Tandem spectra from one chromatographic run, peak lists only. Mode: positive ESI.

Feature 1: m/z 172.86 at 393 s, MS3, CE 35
STRONG, 30-100% | 114.937

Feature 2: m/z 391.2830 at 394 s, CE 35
STRONG, 30-100% | 148.986,279.940
MEDIUM, 5-30% | 149.966,168.028,259.936
WEAK, 0-5% | 261.713,350.896,363.764,374.908,376.778

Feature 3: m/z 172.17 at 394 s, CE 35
STRONG, 30-100% | 130.936
MEDIUM, 5-30% | 136.009,152.075,154.083
WEAK, 0-5% | 112.967,125.900,142.177,155.015

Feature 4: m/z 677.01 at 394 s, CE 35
STRONG, 30-100% | 656.889,658.466,660.506,663.830,666.310
MEDIUM, 5-30% | 635.282,649.533

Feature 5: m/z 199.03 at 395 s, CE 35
STRONG, 30-100% | 97.038,157.989,181.052
MEDIUM, 5-30% | 68.909,82.897,129.030,168.837,170.952
WEAK, 0-5% | 90.990,136.944,162.927,183.939

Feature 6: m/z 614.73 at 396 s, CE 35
STRONG, 30-100% | 361.342,534.545,605.679

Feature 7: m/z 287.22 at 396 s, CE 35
STRONG, 30-100% | 136.104,198.963,211.009,225.041,242.755,251.146,269.291
MEDIUM, 5-30% | 161.032,171.224,270.200

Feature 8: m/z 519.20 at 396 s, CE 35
STRONG, 30-100% | 347.262,502.428

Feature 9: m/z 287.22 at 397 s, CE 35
STRONG, 30-100% | 197.000,198.883,266.926,268.845
MEDIUM, 5-30% | 143.073,148.071,180.212,214.998,219.108,222.979,224.947,241.020,246.135,255.284

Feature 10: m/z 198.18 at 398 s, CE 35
STRONG, 30-100% | 82.866,95.042,97.063,106.978,120.964,128.057,135.034,156.984,180.084
MEDIUM, 5-30% | 67.006,70.893,79.077,81.096,86.038,99.981,125.081,136.997,138.055,138.887,141.932,181.071
WEAK, 0-5% | 122.995

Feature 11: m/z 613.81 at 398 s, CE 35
STRONG, 30-100% | 364.828,454.986

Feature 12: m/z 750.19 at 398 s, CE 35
STRONG, 30-100% | 532.210,728.083

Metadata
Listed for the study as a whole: food metagenome, blank sample
MS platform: LTQ-FT (Thermo Fisher Scientific)
Sample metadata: food: Yogurt; organism: food metagenome
Title: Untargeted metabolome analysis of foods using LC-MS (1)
